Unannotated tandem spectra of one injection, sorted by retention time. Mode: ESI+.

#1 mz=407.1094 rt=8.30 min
242.9326 (0.054)
260.0555 (0.045)
324.9904 (1.000)
337.2374 (0.056)
347.1635 (0.042)
361.2133 (0.071)
379.1817 (0.061)
389.1925 (0.416)
398.9078 (0.049)
407.1071 (0.149)

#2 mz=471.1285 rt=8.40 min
119.0496 (0.160)
205.0531 (0.052)
221.1508 (0.085)
233.1161 (0.051)
357.1310 (0.088)
371.1754 (0.261)
373.2192 (0.049)
395.1342 (0.048)
401.2686 (0.355)
411.2198 (0.150)
415.1591 (0.079)
424.9597 (0.108)
427.2461 (0.097)
435.2416 (0.080)
436.2650 (0.048)
439.2135 (0.060)
441.2268 (0.621)
443.0527 (0.143)
453.2026 (1.000)
454.2103 (0.361)
461.5291 (0.049)
462.5029 (0.157)

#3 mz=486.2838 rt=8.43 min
102.1274 (0.638)
120.9784 (0.411)
133.0633 (0.659)
136.0388 (0.391)
169.9323 (0.406)
173.1311 (0.377)
238.0496 (0.472)
263.0444 (1.000)
275.9238 (0.370)
390.2416 (0.982)
415.7629 (0.420)
434.9324 (0.368)

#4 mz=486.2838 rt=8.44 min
301.1584 (0.151)
357.1680 (0.150)
372.0632 (0.105)
392.0758 (0.076)
399.2034 (0.184)
413.1850 (0.169)
426.4188 (0.092)
440.2465 (0.087)
442.2379 (0.097)
444.9311 (0.076)
450.1392 (0.090)
451.2737 (0.166)
454.1479 (0.069)
455.7826 (0.095)
456.8887 (0.143)
457.7375 (0.092)
464.0520 (0.107)
468.2023 (1.000)
469.1629 (0.936)
470.2368 (0.117)
477.0691 (0.155)
477.9906 (0.124)

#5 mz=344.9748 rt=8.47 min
213.1550 (0.040)
241.0286 (0.110)
285.0828 (0.230)
288.2654 (0.057)
289.0575 (0.113)
299.0802 (0.064)
301.1383 (0.051)
309.1731 (0.066)
313.2535 (0.057)
314.9890 (0.070)
317.1301 (0.071)
326.1741 (0.167)
327.1375 (1.000)
328.1297 (0.177)
329.0498 (0.141)

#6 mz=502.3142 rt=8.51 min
116.9692 (0.116)
119.0850 (1.000)
120.0887 (0.309)
121.0276 (0.315)
133.0623 (0.139)
143.9076 (0.108)
167.8380 (0.120)
209.1394 (0.104)
285.1832 (0.115)
287.1122 (0.204)
337.0088 (0.156)
367.0805 (0.119)
369.9416 (0.131)
442.2247 (0.216)
475.0970 (0.129)
475.1382 (0.115)
483.0479 (0.116)
485.1267 (0.195)

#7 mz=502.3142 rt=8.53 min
119.0771 (0.050)
335.2087 (0.049)
361.3277 (0.313)
391.1765 (0.054)
400.7911 (0.048)
415.2319 (0.068)
426.0570 (0.066)
429.2521 (0.167)
442.2472 (0.077)
446.3941 (0.048)
456.2097 (0.095)
458.1219 (0.062)
459.1799 (0.083)
460.7914 (0.069)
466.1558 (0.054)
467.1451 (0.160)
472.3116 (0.267)
479.4148 (0.060)
484.1714 (0.929)
485.2092 (1.000)
493.1356 (0.071)
493.9191 (0.114)

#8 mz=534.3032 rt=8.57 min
421.2904 (0.047)
437.4770 (0.040)
447.2490 (0.082)
455.2285 (0.043)
461.3282 (0.044)
475.1348 (0.046)
488.4785 (0.090)
489.4659 (0.045)
490.3123 (0.040)
491.3153 (0.050)
499.2747 (0.144)
504.2531 (0.111)
505.3141 (0.052)
506.2200 (0.045)
508.2722 (0.041)
516.1595 (0.665)
517.2222 (1.000)
518.2599 (0.081)
525.1094 (0.217)
525.9655 (0.079)

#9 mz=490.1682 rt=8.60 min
119.0045 (0.334)
133.0857 (0.098)
279.1852 (0.091)
340.1021 (0.111)
373.2624 (0.076)
396.2008 (0.155)
413.2510 (0.437)
414.2310 (0.120)
427.1917 (0.104)
430.3774 (0.090)
431.2947 (0.674)
434.3671 (0.099)
444.2007 (0.230)
445.3086 (0.080)
446.2394 (0.111)
455.2494 (0.151)
460.0504 (0.085)
471.5412 (0.075)
472.1953 (0.811)
473.1883 (1.000)
473.9029 (0.145)
481.2772 (0.203)

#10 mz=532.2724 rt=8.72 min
413.2088 (0.053)
441.1662 (0.271)
453.2980 (0.101)
459.2257 (0.133)
471.2130 (0.043)
497.1958 (1.000)
504.1712 (0.041)
514.3929 (0.198)
515.2397 (0.989)

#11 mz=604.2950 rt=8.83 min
265.1686 (0.060)
467.1802 (0.055)
469.1849 (0.105)
485.1529 (0.119)
513.1750 (0.618)
525.2105 (0.051)
531.2028 (0.188)
543.3160 (0.079)
569.2445 (1.000)
586.2959 (0.198)
587.2634 (0.537)

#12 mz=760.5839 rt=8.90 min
183.9787 (1.000)
575.5075 (0.221)
606.5514 (0.608)
725.2877 (0.112)
742.3641 (0.156)
743.3369 (0.195)

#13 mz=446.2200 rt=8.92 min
279.0924 (0.059)
297.1814 (0.046)
298.0821 (0.056)
335.1335 (0.171)
411.2184 (0.144)
428.2181 (0.330)
429.1982 (1.000)
430.0665 (0.708)

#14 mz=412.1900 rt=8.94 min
209.0568 (0.205)
227.0258 (0.625)
394.2842 (0.120)
395.1313 (1.000)

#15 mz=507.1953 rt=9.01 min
427.1703 (0.549)
447.2457 (0.041)
472.1673 (0.110)
477.1957 (0.058)
489.2661 (0.175)
490.1625 (1.000)
507.2003 (0.062)

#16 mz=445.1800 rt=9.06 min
119.0234 (0.178)
133.0622 (0.046)
279.0976 (0.130)
281.0441 (0.049)
293.1276 (0.044)
295.0877 (0.068)
297.0771 (0.245)
311.0250 (0.186)
333.0473 (0.051)
334.0496 (0.064)
341.0868 (0.052)
389.1888 (0.060)
399.1252 (0.060)
409.1730 (0.055)
426.3667 (0.060)
427.1552 (0.601)
428.2691 (0.179)
429.0653 (1.000)
436.7321 (0.043)

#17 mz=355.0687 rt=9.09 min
255.1081 (0.048)
257.1429 (0.041)
266.9219 (0.353)
285.0341 (0.111)
295.1263 (0.052)
299.1210 (0.102)
309.1972 (0.095)
311.1084 (0.064)
319.1894 (0.088)
325.0250 (0.231)
327.1537 (0.074)
336.1647 (0.059)
337.1552 (1.000)
338.1959 (0.095)

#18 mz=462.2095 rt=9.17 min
427.1984 (0.050)
444.1355 (0.289)
445.1439 (1.000)

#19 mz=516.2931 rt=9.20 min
379.8056 (0.117)
405.1403 (0.118)
429.1294 (0.122)
430.9996 (0.048)
456.2197 (0.071)
459.3959 (0.050)
460.2235 (0.253)
463.2988 (0.042)
470.2700 (0.090)
472.3139 (0.070)
473.0814 (0.081)
474.4698 (0.064)
480.2361 (0.061)
481.1686 (0.263)
486.2957 (0.055)
488.2015 (0.061)
489.2179 (0.064)
497.5313 (0.047)
498.2250 (0.638)
499.1385 (1.000)
507.1288 (0.107)
507.9251 (0.124)

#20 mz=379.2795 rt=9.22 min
233.0880 (0.048)
265.1140 (1.000)
303.1476 (0.123)
309.1246 (0.542)
333.1638 (0.127)
349.1741 (0.060)
361.0837 (0.151)
362.1067 (0.057)

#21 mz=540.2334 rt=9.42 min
505.2083 (0.211)
522.1354 (1.000)
523.1583 (0.642)

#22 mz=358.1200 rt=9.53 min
129.0176 (0.041)
149.0276 (0.074)
194.0145 (0.051)
247.0128 (0.081)
269.0715 (0.042)
277.0813 (0.118)
294.1038 (0.112)
295.0856 (0.512)
312.1041 (0.471)
339.2733 (0.042)
340.0928 (1.000)
341.1327 (0.106)

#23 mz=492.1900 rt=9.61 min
119.0511 (0.076)
235.0765 (0.067)
279.1783 (0.069)
297.0700 (0.104)
298.1985 (0.067)
358.0697 (0.117)
398.1689 (0.047)
407.1392 (0.042)
411.2295 (0.076)
415.1482 (0.179)
416.2206 (0.043)
429.0962 (0.140)
432.2536 (0.105)
436.2104 (0.092)
446.0670 (0.259)
448.2092 (0.076)
457.2193 (0.235)
474.2345 (0.773)
475.2234 (1.000)
476.0033 (0.120)
483.1728 (0.256)
483.8500 (0.086)

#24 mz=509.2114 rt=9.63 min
373.1896 (0.047)
381.1443 (0.094)
409.2547 (0.072)
411.3088 (0.047)
415.1592 (0.048)
424.2171 (0.276)
429.1548 (0.042)
433.2260 (0.044)
435.2976 (0.055)
449.1433 (0.047)
453.1415 (0.541)
463.2318 (0.101)
465.0293 (0.102)
473.2417 (0.083)
474.2089 (0.284)
477.0653 (0.052)
479.2907 (0.052)
481.2358 (0.112)
490.4912 (0.093)
491.2730 (0.833)
492.1589 (1.000)
500.5476 (0.094)

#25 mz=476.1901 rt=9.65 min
119.0301 (1.000)
132.9821 (0.100)
135.0468 (0.050)
180.0386 (0.055)
251.0798 (0.258)
263.1531 (0.057)
265.1433 (0.050)
267.1310 (0.189)
279.0576 (0.290)
297.1497 (0.091)
338.1194 (0.061)
356.0617 (0.174)
382.2310 (0.067)
399.1186 (0.738)
400.1751 (0.088)
413.1782 (0.261)
419.1672 (0.059)
420.2162 (0.321)
430.1745 (0.870)
441.2646 (0.195)
458.2213 (0.392)
459.1958 (0.712)

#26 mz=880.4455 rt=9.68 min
531.3401 (0.063)
677.3771 (0.049)
695.3726 (0.218)
703.4094 (0.063)
793.5106 (0.056)
820.6077 (0.081)
845.3906 (1.000)
862.3147 (0.116)
863.3196 (0.220)

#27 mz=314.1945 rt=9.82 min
195.0415 (0.586)
241.0248 (0.128)
253.2273 (0.047)
257.1521 (0.042)
258.1196 (0.079)
268.2052 (0.108)
269.1592 (0.048)
270.1556 (0.047)
278.2438 (0.049)
279.1651 (0.099)
286.1805 (0.093)
296.1385 (1.000)
297.1180 (0.552)
311.0724 (0.045)

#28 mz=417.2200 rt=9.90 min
119.0851 (1.000)
120.0884 (0.600)
121.0917 (0.149)
346.9721 (0.103)

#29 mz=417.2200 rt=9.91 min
119.0265 (1.000)
120.0470 (0.712)
121.0411 (0.185)
126.9780 (0.085)
127.9821 (0.042)
133.0918 (0.044)
278.0576 (0.049)
279.0919 (0.084)
295.0690 (0.047)
296.0698 (0.162)
297.0706 (0.232)
399.2186 (0.080)

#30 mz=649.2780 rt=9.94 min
420.1612 (0.121)
512.2122 (0.387)
514.2287 (0.366)
530.1587 (0.731)
531.2421 (0.073)
532.3277 (0.233)
543.2020 (0.058)
558.1730 (1.000)
570.2606 (0.067)
576.1484 (0.929)
586.3006 (0.067)
588.3385 (0.164)
589.3200 (0.074)
603.3303 (0.111)
605.3994 (0.102)
607.2366 (0.085)
613.5720 (0.108)
614.2743 (0.638)
617.2707 (0.064)
619.5168 (0.077)
631.3373 (0.736)
632.2906 (0.897)

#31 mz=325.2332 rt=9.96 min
133.1107 (0.119)
255.0824 (0.101)
265.1099 (0.114)
269.0839 (0.381)
279.1312 (1.000)
281.1247 (0.044)
283.0940 (0.051)
289.1499 (0.047)
293.1705 (0.201)
297.1441 (0.089)
307.1207 (0.780)
308.1461 (0.186)

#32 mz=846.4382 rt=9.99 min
295.0984 (0.104)
397.2077 (0.156)
415.2941 (0.952)
432.2794 (1.000)
441.2156 (0.116)
455.2487 (0.120)
464.2691 (0.101)
521.1085 (0.103)
562.2628 (0.115)
575.4289 (0.086)
586.6199 (0.187)
589.3115 (0.105)
630.9357 (0.138)
647.7669 (0.096)
661.6470 (0.467)
697.3563 (0.086)
712.2153 (0.096)
793.3705 (0.132)
810.6323 (0.404)
811.3284 (0.125)
828.6304 (0.360)
829.4198 (0.257)

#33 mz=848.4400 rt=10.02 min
417.3199 (0.120)
434.3278 (0.158)
439.1595 (0.202)
459.0859 (0.117)
542.9192 (0.121)
649.6173 (0.689)
663.6964 (0.692)
715.3256 (0.117)
747.6767 (0.313)
749.2824 (0.107)
757.3588 (0.177)
763.3558 (0.119)
767.4391 (0.276)
785.2544 (0.254)
788.3715 (0.181)
795.4273 (0.194)
804.3129 (0.126)
805.3880 (0.183)
813.3408 (0.622)
830.3373 (1.000)
831.4275 (0.761)
832.2960 (0.170)

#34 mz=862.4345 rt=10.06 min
448.3256 (0.094)
558.2656 (0.071)
602.6118 (0.090)
651.5040 (0.177)
675.3450 (0.093)
677.5607 (0.578)
682.6290 (0.076)
695.5126 (0.290)
741.3192 (0.093)
744.5386 (0.079)
756.3112 (0.127)
766.4306 (0.085)
768.3094 (0.124)
809.4246 (0.276)
816.5271 (0.081)
818.4652 (0.186)
820.3586 (0.132)
826.7994 (0.121)
827.5314 (0.546)
832.6348 (0.075)
844.4048 (1.000)
845.4659 (0.564)

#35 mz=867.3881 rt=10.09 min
437.1638 (1.000)
453.1442 (0.634)
585.5447 (0.101)
607.6328 (0.076)
682.7817 (0.046)
807.5933 (0.043)
831.4323 (0.065)
832.3155 (0.096)
836.0730 (0.048)
849.3937 (0.307)
850.4367 (0.120)

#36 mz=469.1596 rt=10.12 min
319.0656 (1.000)
321.0793 (0.085)
451.1861 (0.131)

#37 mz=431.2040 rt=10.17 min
119.0311 (0.267)
135.0096 (0.754)
279.1135 (0.282)
280.0453 (0.120)
281.1104 (0.172)
297.0818 (1.000)
320.8347 (0.051)
413.1624 (0.540)

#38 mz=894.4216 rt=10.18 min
464.1613 (0.183)
565.4160 (0.109)
572.3263 (0.165)
579.2709 (0.191)
609.3965 (0.122)
612.6158 (0.158)
634.3426 (0.177)
677.4443 (0.172)
709.6027 (0.242)
758.3820 (0.174)
777.4634 (0.114)
794.6364 (0.211)
813.2828 (0.112)
831.4608 (0.158)
834.5162 (0.247)
838.4036 (0.301)
841.3960 (0.341)
850.2748 (0.212)
858.4261 (0.164)
859.4427 (0.625)
876.4417 (0.618)
877.3520 (1.000)

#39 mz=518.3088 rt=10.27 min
424.1402 (0.046)
442.2920 (0.055)
462.3092 (0.075)
465.3353 (0.069)
472.2863 (0.091)
474.2177 (0.042)
483.2148 (0.538)
500.3205 (0.514)
501.1933 (1.000)
509.9069 (0.054)

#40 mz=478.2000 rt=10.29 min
119.0147 (0.684)
120.0335 (0.376)
121.0305 (0.108)
133.0540 (0.072)
223.1460 (0.061)
251.0717 (0.144)
252.0780 (0.127)
253.1111 (0.148)
267.1038 (0.071)
268.0980 (0.060)
269.1054 (0.092)
279.0300 (0.066)
280.0952 (0.100)
281.0817 (0.131)
328.1257 (0.053)
357.1528 (0.090)
358.0647 (0.155)
415.1707 (0.322)
430.1854 (0.089)
432.1916 (1.000)
460.1167 (0.437)
461.1835 (0.480)

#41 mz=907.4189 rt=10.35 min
282.9697 (0.185)
625.5146 (0.063)
647.4756 (1.000)
649.5967 (0.081)
773.3062 (0.041)
889.3770 (0.121)

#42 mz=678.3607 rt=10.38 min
183.9866 (0.079)
493.2498 (0.243)
643.3640 (0.070)
660.2810 (0.162)
661.3890 (1.000)

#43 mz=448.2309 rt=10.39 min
173.0624 (0.123)
237.0962 (0.047)
259.1465 (0.578)
260.1569 (0.043)
379.2773 (0.054)
393.0533 (0.686)
403.2119 (0.073)
414.2490 (0.075)
421.2247 (0.053)
431.1900 (0.466)
432.1820 (1.000)
433.1160 (0.043)
448.2268 (0.083)

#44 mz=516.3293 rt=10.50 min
137.9919 (0.093)
293.1529 (0.049)
375.2486 (0.139)
382.1879 (0.053)
415.2313 (0.137)
416.3138 (0.050)
456.2217 (0.061)
460.2610 (0.096)
470.2166 (0.076)
481.2605 (0.243)
485.2695 (0.042)
486.3117 (0.164)
498.2800 (0.359)
499.2675 (1.000)

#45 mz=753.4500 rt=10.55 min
233.1231 (0.256)
279.1508 (0.143)
293.1594 (0.445)
339.1809 (0.929)
437.2294 (0.131)
639.2797 (0.050)
693.4795 (1.000)
718.3309 (0.076)
735.2885 (0.325)
736.4924 (0.854)

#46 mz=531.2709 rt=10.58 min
119.0398 (0.344)
133.0233 (0.324)
157.0113 (0.041)
199.0758 (0.046)
217.0707 (0.047)
235.1061 (0.673)
237.1217 (0.088)
243.0432 (0.317)
247.0849 (0.053)
261.0868 (0.107)
277.0736 (0.042)
279.0746 (0.170)
295.0815 (0.045)
307.0719 (0.779)
397.1718 (0.564)
411.1415 (1.000)
411.8069 (0.046)

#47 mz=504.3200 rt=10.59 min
415.1746 (0.364)
416.2124 (0.042)
417.2818 (0.045)
419.2714 (0.048)
430.2127 (0.078)
460.2492 (0.041)
469.2355 (0.224)
486.2027 (0.182)
487.2587 (1.000)

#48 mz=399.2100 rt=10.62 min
119.0348 (1.000)
120.0451 (0.754)
121.0439 (0.194)
249.1026 (0.048)
264.1052 (0.106)
265.1222 (0.137)
279.1073 (0.053)
285.1049 (0.087)
299.1382 (0.094)
329.1443 (0.054)
381.1794 (0.163)

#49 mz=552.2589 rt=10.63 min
119.9612 (0.113)
137.9650 (0.460)
415.1780 (0.089)
516.2606 (0.108)
534.2445 (1.000)
535.3055 (0.098)

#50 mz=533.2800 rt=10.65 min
119.0331 (0.509)
120.0092 (0.253)
133.0017 (0.404)
133.9818 (0.234)
235.1173 (0.525)
236.1013 (0.701)
237.1003 (0.361)
243.0623 (0.242)
244.0664 (0.309)
279.1113 (0.187)
280.0808 (0.166)
307.0781 (0.451)
308.0911 (0.697)
309.1111 (0.451)
397.2567 (0.183)
398.1832 (0.575)
399.1794 (0.534)
411.1719 (0.274)
412.1657 (0.924)
413.1841 (1.000)
515.2651 (0.859)
516.2371 (0.233)

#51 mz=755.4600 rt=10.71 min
233.2800 (0.087)
340.2384 (0.157)
341.1309 (0.293)
427.2966 (0.077)
437.2681 (0.153)
469.2014 (0.075)
548.6147 (0.069)
570.3293 (0.099)
599.4601 (0.082)
621.2967 (0.132)
657.7556 (0.129)
680.6616 (0.087)
681.4916 (0.096)
685.3448 (0.074)
695.3734 (0.235)
696.4856 (0.125)
709.3768 (0.189)
719.2709 (0.092)
720.4216 (0.305)
725.5148 (0.120)
737.3469 (0.791)
738.3569 (1.000)

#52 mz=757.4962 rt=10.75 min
184.0282 (0.083)
269.2319 (0.063)
307.1314 (0.083)
343.1387 (1.000)
343.8128 (0.061)
437.2002 (0.433)
503.1226 (0.064)
509.3158 (0.074)
603.5292 (0.382)
623.3405 (0.082)
659.5507 (0.076)
663.2886 (0.098)
683.3386 (0.065)
697.3984 (0.154)
711.3196 (0.118)
712.3660 (0.070)
715.3614 (0.061)
721.4235 (0.112)
722.4551 (0.296)
727.2977 (0.090)
739.3657 (0.919)
740.3809 (0.436)

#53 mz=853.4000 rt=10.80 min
437.1885 (0.711)
438.1857 (1.000)
439.1603 (0.784)
653.6703 (0.048)
654.6100 (0.124)
835.4301 (0.076)
836.4272 (0.082)

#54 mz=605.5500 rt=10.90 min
135.0397 (0.040)
137.0530 (0.022)
151.1001 (0.025)
247.1945 (0.085)
249.2209 (0.033)
265.2046 (0.418)
266.1857 (0.046)
267.2236 (0.155)
321.3504 (0.086)
341.2872 (0.029)
471.0395 (0.025)
491.1437 (0.051)
493.2724 (0.028)
494.3297 (0.139)
531.5002 (0.076)
545.3233 (0.028)
549.5013 (0.036)
559.2501 (0.023)
570.3774 (0.047)
587.2826 (0.079)
588.3388 (0.154)
605.5535 (1.000)

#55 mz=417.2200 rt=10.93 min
119.0851 (1.000)
120.0884 (0.625)
121.0917 (0.168)

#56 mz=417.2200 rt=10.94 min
119.0554 (1.000)
120.0403 (0.670)
121.0356 (0.193)
126.9924 (0.066)
132.9965 (0.051)
278.0877 (0.050)
279.1147 (0.071)
295.0795 (0.050)
296.1002 (0.173)
297.0996 (0.249)

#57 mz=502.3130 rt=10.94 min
355.2792 (0.052)
361.2938 (0.040)
373.0522 (0.065)
415.1834 (0.183)
428.3435 (0.044)
429.2506 (0.156)
467.2827 (0.071)
484.2546 (0.142)
485.2855 (1.000)
485.9323 (0.043)

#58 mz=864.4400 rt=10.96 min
277.7635 (0.052)
648.5505 (0.053)
653.5419 (0.726)
677.6924 (0.105)
679.5386 (1.000)
682.3193 (0.055)
727.3998 (0.052)
758.4134 (0.056)
763.5078 (0.184)
775.8333 (0.091)
779.3635 (0.074)
788.4543 (0.096)
804.6047 (0.129)
808.4099 (0.054)
818.3578 (0.076)
820.5679 (0.093)
821.4668 (0.075)
828.4391 (0.067)
829.4902 (0.400)
835.5104 (0.073)
846.2863 (0.462)
847.5785 (0.985)

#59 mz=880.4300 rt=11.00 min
255.2048 (0.161)
489.9948 (0.312)
517.4186 (0.141)
605.6250 (0.157)
609.2464 (0.147)
668.6356 (0.103)
695.6250 (0.125)
718.8441 (0.114)
744.2821 (0.205)
760.4730 (0.112)
793.5036 (1.000)
794.1389 (0.135)
806.3121 (0.138)
808.4553 (0.116)
817.4250 (0.200)
824.3756 (0.143)
834.5014 (0.293)
836.5046 (0.169)
844.6702 (0.192)
845.3940 (0.518)
862.5612 (0.872)
863.5497 (0.253)

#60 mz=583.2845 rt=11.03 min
449.1163 (0.016)
469.1466 (0.342)
470.1662 (0.032)
489.1583 (0.084)
513.2886 (0.015)
537.2981 (0.014)
548.3249 (0.016)
553.2160 (0.027)
565.2708 (0.113)
566.2675 (0.034)
583.2778 (1.000)

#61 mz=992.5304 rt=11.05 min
495.2324 (0.043)
566.3943 (0.044)
631.4186 (0.056)
765.5067 (0.103)
790.2987 (0.050)
813.2703 (0.046)
820.0508 (0.042)
856.6605 (0.086)
892.3696 (0.054)
898.2909 (0.046)
932.4688 (0.118)
939.7018 (0.151)
946.4218 (0.102)
949.5522 (0.142)
955.5050 (0.053)
957.4418 (1.000)
965.5198 (0.043)
974.4594 (0.463)
975.3174 (0.621)
976.3721 (0.056)
983.6967 (0.042)
984.8910 (0.049)

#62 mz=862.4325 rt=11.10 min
236.0804 (0.145)
282.9979 (0.311)
398.1082 (0.157)
431.5211 (0.146)
504.2726 (0.214)
537.3712 (0.208)
603.9506 (0.171)
651.6629 (0.803)
655.6052 (0.447)
664.5336 (0.147)
675.7550 (0.161)
677.6755 (1.000)
679.5975 (0.161)
713.0847 (0.150)
771.4363 (0.256)
775.6011 (0.241)
781.5835 (0.208)
799.4200 (0.187)
827.3442 (0.790)
842.3489 (0.151)
844.4673 (0.428)
845.3500 (0.238)

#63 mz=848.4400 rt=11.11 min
222.0200 (0.059)
415.2067 (0.684)
416.2064 (1.000)
417.1958 (0.672)
432.2137 (0.140)
433.2541 (0.130)
434.3267 (0.160)
532.3414 (0.042)
533.3154 (0.068)
649.5345 (0.165)
663.6638 (0.051)
747.5438 (0.237)
767.2099 (0.043)
813.4979 (0.114)
830.5007 (0.089)
831.4454 (0.100)

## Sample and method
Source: Homo sapiens
Mass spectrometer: LTQ Orbitrap Velos
Study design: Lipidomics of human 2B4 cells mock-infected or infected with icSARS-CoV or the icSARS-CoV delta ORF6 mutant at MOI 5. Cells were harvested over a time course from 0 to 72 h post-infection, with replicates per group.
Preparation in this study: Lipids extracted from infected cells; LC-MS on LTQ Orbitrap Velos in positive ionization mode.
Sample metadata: material: cells; strain: 2B4; method: lipidomics, positive ionization, LTQ Orbitrap Velos; dose: MOI 5; treatment: icSARS-CoV delta ORF6 mutant infection; time: 72 h post-infection
Title: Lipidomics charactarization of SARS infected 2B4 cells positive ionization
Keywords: proteomics
MassIVE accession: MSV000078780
